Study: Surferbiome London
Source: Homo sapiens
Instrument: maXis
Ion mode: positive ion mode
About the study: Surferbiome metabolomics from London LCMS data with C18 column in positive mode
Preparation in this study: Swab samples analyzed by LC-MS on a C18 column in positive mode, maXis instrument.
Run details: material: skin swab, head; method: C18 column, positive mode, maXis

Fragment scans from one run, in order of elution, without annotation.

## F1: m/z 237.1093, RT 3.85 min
237.1110 100
121.1013 37
204.1073 26
176.1203 25
111.0812 25
105.0690 24
178.1204 24
95.0445 23
221.1185 23
125.0909 23

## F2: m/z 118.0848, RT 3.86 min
118.0866 100
114.1429 19
90.9482 18

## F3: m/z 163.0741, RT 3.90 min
163.0748 100
105.0337 80
103.0494 62
125.9886 45
145.1070 40
121.0467 37

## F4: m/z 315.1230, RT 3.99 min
149.0597 100
150.0636 17
105.0318 11
297.2130 6

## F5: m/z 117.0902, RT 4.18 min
93.0359 100
93.1375 90
117.0882 65

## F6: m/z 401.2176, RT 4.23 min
401.2199 100
399.2209 77
367.2505 71
139.0745 66
153.0899 65
213.1119 64
99.0425 63
383.2686 59
189.1173 59
227.1266 58

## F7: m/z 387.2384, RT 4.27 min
387.2368 100
189.1103 23
385.2563 22
97.1002 21
229.1378 17
173.1312 16
247.1665 15
125.0966 14
171.0996 13
333.2033 12

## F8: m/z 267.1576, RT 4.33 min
267.1556 100
97.0630 32
251.1376 25
250.1372 23
179.0690 21
250.1602 19
204.0509 19
98.0703 18
135.1180 18
209.0791 18

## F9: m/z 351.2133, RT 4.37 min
351.2130 100
349.1976 70
333.2034 33
235.1103 28
267.1592 27
333.1723 25
251.1261 22
205.0543 22
306.2265 22
332.2006 22

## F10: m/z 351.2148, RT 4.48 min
351.2137 100
349.1945 18
101.0572 6
246.9225 6
157.1172 5
316.1885 5
312.3650 5
207.1030 5
293.8520 5
163.1145 5

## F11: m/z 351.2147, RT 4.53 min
351.2141 100
349.1997 12
95.0832 9
281.1959 6
336.1902 6
130.0594 6
322.1741 6
95.0464 6
107.0465 6
241.1590 6

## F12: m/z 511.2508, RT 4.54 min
511.2531 100
509.2649 27
509.3119 24
187.1132 23
221.1209 20
228.1729 19
493.3370 18
478.2632 18
277.1747 17
457.2455 17

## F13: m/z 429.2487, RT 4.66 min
429.2479 100
395.2792 68
393.2696 65
99.0430 51
139.0738 45
127.0752 38
395.2380 37
295.2209 36
396.2787 36
139.1127 35

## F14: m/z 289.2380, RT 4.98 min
271.2213 100
271.1903 90
123.0758 89
121.0990 88
141.0929 66
107.0484 61
163.1134 61
120.0818 59
125.0930 59
147.1131 58

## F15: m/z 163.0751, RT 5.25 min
163.0765 100
105.0320 50
106.0350 22
131.0474 19
143.9956 13
148.0865 12

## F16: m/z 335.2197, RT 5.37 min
335.2221 100
149.0598 24
150.0616 16
105.0316 9
106.0371 9
333.1988 7
151.1454 7
183.1350 6
171.1049 6
157.0925 6

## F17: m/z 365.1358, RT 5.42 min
365.1328 100
119.0840 23
267.1588 22
190.1189 21
349.2312 18
161.1014 17
334.0953 17
356.1823 16
93.0684 15
105.0668 15

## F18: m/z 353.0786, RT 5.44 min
353.0788 100
123.1134 48
175.1312 44
143.1048 37
105.0359 35
185.1606 34
102.0970 32
171.1359 32
337.1642 32
191.1070 30

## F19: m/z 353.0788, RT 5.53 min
353.0770 100
351.2113 45
351.1221 30
119.0853 26
262.2259 26
222.0501 25
149.0970 25
189.1144 25
193.1238 24
275.2082 24

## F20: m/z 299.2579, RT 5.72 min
226.2148 100
299.2607 81
262.2208 52
104.0678 46
279.2316 45
101.0573 43
121.1044 43
141.1215 42
281.2102 41
129.0887 40

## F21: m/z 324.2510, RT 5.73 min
324.2532 100
111.1160 29
219.1745 15
263.2035 14
169.1266 14
173.1363 14
125.1310 13
305.2289 13
179.0762 13
268.1152 13

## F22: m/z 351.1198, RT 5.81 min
351.1198 100
335.2805 37
195.1180 18
151.0915 11
309.1902 11
333.3045 11
75.0425 10
179.0289 10
260.2480 10
229.1289 10

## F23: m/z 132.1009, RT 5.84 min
132.1019 100
86.0946 40
113.9646 12
87.0960 9
97.0237 5

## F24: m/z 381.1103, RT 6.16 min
381.1134 100
322.3147 20
335.2585 12
365.1488 12
208.2119 11
379.1570 10
137.1799 10
197.1533 10
323.2764 10
323.3157 10

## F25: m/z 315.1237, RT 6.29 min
149.0594 100
150.0626 14
105.0327 13
263.2365 9

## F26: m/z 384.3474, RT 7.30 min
308.2956 100
384.3478 32
309.2980 32
310.3087 17
120.1003 6

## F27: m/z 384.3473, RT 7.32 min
308.2956 100
384.3458 36
309.2987 30
310.3100 27
120.1023 7

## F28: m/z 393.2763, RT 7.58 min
143.0089 100
377.3262 92
98.9831 70
393.2787 54
97.0994 44
145.1042 42
133.0824 41
111.1170 34
85.0975 33
169.1965 30

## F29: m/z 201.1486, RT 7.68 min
127.1111 100
114.9791 79
183.1000 73
144.0672 71
161.9176 71
94.0645 64
173.0945 59
143.9694 44
162.1959 35

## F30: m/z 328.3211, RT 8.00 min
328.3222 100
209.1190 75
125.0954 65
97.0950 64
171.9456 63
105.0343 60
309.2823 60
310.1977 58
310.2922 57
149.1310 56

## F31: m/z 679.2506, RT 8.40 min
365.1359 100
337.1021 41
366.1372 22
677.4659 10
338.1089 9
219.1275 6
261.2240 6
642.9645 6
676.5004 6
677.3978 6

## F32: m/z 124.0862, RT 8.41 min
124.0862 100
123.0901 17
124.0358 13
123.1134 8
124.0017 7
123.9641 6

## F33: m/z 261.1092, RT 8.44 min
261.1107 100
242.9560 14
151.1160 13
207.1374 12
87.0181 12
165.1280 11
165.0897 10
195.0847 10
227.1623 10
246.1454 10

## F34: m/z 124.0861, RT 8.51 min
124.0860 100
113.9115 4
84.0436 4
79.0519 3
121.0664 2

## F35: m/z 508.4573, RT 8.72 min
491.4294 100
492.4355 43
133.0855 30
508.4565 19
239.1490 15
89.0607 9
493.4356 8
195.1262 6
385.3676 6
321.2383 5

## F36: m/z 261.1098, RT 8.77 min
261.1134 100
208.1456 14
207.1431 13
225.1444 13
148.9562 12
109.1006 12
175.0615 11
200.8855 10
245.1360 10
227.2072 10

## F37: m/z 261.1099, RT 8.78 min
261.1116 100
177.9189 11
201.1025 10
256.7166 10
244.1628 10
218.0547 9
227.1234 9
80.9437 7

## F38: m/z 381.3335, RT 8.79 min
381.3357 100
87.0422 16
176.0703 11
179.0954 11
203.0750 11
218.9950 11
363.3038 10
115.9809 10
379.3231 10
109.0675 9

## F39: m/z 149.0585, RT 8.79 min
149.0601 100
105.0339 38
124.9620 13
116.9742 12
125.0332 8
114.8917 7
117.9675 3

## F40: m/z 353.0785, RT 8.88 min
351.2151 100
353.0812 78
351.1827 66
89.0623 59
151.1014 57
123.1179 50
194.1669 48
211.0408 46
152.0987 46
335.2036 46

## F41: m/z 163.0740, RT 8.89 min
163.0753 100
105.0336 65
149.0947 33
96.9318 30

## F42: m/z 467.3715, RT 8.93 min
467.3738 100
464.3795 17
267.1496 14
447.4100 14
293.1100 13
107.0693 11
83.0842 11
172.1387 11
180.9920 11
262.8555 11

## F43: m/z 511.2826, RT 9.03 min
142.9386 100
511.2835 34
144.9297 12
193.1257 12
366.1460 11
211.1325 10
217.1206 10
508.4205 9
106.0738 8
99.0589 8

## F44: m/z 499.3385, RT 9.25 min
499.3412 100
497.4146 22
497.3324 6
209.1162 5
145.0797 5
99.0728 5
243.0801 5
133.0898 5
315.1328 5
87.0485 5

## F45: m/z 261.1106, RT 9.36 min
261.1106 100
209.1504 12
168.8990 12
183.1374 11
225.1950 11
90.9746 9
167.1031 8
125.0330 8
201.1164 8
172.8041 7

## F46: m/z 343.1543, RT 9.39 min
163.0758 100
105.0333 38
341.2710 38
209.1595 18
247.1291 17
341.3680 17
133.1083 16
307.2294 16
341.2231 16
326.1707 16

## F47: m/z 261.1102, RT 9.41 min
261.1120 100
209.1510 10
176.0812 9
227.1657 9
208.1346 8
210.1517 7
99.0433 7
243.1704 7
161.8268 7
221.1511 6

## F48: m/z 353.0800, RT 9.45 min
351.2158 100
353.0788 83
351.1210 32
223.1747 22
177.1087 22
214.0958 21
196.1248 20
80.9456 19
99.1125 19
197.1199 19

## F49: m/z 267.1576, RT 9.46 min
267.1559 100
171.1284 15
191.1047 15
225.1150 15
203.0951 15
87.0423 14
234.0936 14
249.1460 14
254.1437 14
189.1613 12

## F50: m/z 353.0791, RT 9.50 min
351.2129 100
353.0751 79
226.9975 29
204.1215 25
156.9803 25
351.1264 21
351.1793 21
133.0851 20
266.0392 20
216.9168 19

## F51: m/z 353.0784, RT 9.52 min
351.2166 100
353.0798 80
293.1640 29
148.9586 27
174.1237 26
147.0096 22
336.3069 22
212.0468 21
216.9206 21
337.1934 21

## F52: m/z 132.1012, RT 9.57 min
86.0948 100
132.1011 87
87.0983 22

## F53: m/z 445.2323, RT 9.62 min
445.2329 100
443.3324 48
315.0953 26
389.1637 24
132.1030 20
179.0667 17
443.2908 16
356.2085 16
99.1162 15
399.2481 15

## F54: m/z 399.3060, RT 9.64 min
399.3079 100
337.1057 12
284.8174 11
178.0672 10
360.1890 10
364.2522 10
101.0911 9
397.3279 9
304.8224 9
216.9141 9

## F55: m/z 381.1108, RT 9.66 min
338.3260 100
363.3109 93
379.2197 77
312.0420 76
98.9165 74
87.0414 73
159.1170 73
175.1299 65
200.8545 65
333.2120 65

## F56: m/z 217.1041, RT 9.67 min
217.1039 100
80.9454 22
114.1471 15
90.9766 14
202.1242 12
175.9621 9
160.0838 9
172.0656 9
102.0308 1

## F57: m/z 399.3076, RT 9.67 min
399.3087 100
397.3254 15
232.9025 12
107.9616 11
277.1077 11
353.2288 10
231.1644 10
151.1331 10
321.1707 10
265.1419 9

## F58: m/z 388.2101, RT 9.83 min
283.9995 100
129.0592 77
346.3175 68
291.2000 67
218.9176 64
222.8505 64
386.2570 62
187.9107 61
291.1491 61
310.2990 57

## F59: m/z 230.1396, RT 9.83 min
230.1378 100
189.1129 23
184.8893 16
153.0992 16
149.0629 13
150.0738 13
190.1134 13
213.1527 12
126.9542 11
186.9963 10

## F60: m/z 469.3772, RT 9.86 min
469.3790 100
467.3717 75
180.9918 57
423.2577 48
87.0440 38
186.0110 36
195.1291 35
173.1363 32
283.1595 32
261.1046 31

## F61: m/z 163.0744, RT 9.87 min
163.0717 100
105.0311 56
106.0390 29
148.0836 27
142.9526 26
124.0990 26
133.9763 22
132.9659 21

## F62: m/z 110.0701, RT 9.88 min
110.0716 100
99.5124 20

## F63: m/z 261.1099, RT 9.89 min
261.1135 100
224.1281 25
104.8489 21
125.0329 21
240.1750 21
259.1552 20
212.0581 18
218.1277 15
95.0831 14
159.0916 13

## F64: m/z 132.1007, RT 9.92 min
132.1017 100
86.0928 97
104.3873 38
108.5240 27
99.5124 24
85.5040 21
103.9531 21

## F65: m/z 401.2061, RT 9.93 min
399.3077 100
331.0234 28
311.2975 25
363.3116 25
401.2079 25
304.9644 24
399.3750 24
86.0766 23
347.2093 23
279.0929 22

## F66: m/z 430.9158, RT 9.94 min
226.9519 100
90.9748 25
158.9618 19
429.3136 14
227.9571 12
294.3125 10
87.0905 10
415.2539 10
156.9978 10
362.9291 9

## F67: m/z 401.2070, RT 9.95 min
399.3083 100
161.1016 51
110.0663 46
189.1638 45
360.1895 45
210.0602 40
268.0079 40
187.0509 39
195.0959 37
331.9942 37

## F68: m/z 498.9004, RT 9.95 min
226.9511 100
430.9207 41
182.0867 35
376.6715 26
158.9627 25
320.8611 21
430.4139 21
227.9578 19
364.9245 19
294.9416 19

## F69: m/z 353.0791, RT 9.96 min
353.0798 100
230.1379 31
351.2189 25
164.0825 16
140.0656 15
144.1700 14
153.9862 12
330.8616 12
148.0311 11
124.0860 11

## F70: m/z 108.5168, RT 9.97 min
98.0130 100
96.0206 23
85.9810 22
107.0163 21
99.0115 20
87.0032 19
77.9968 19
90.9464 18
98.9364 14
92.9516 13

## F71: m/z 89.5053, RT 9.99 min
87.0022 100
79.0156 6
88.0018 4

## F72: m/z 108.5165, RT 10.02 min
87.0019 100
96.0074 22
98.0139 17
105.0118 15
77.9965 15
99.0125 15
90.9453 13
89.9379 12
88.0017 9
86.0029 9
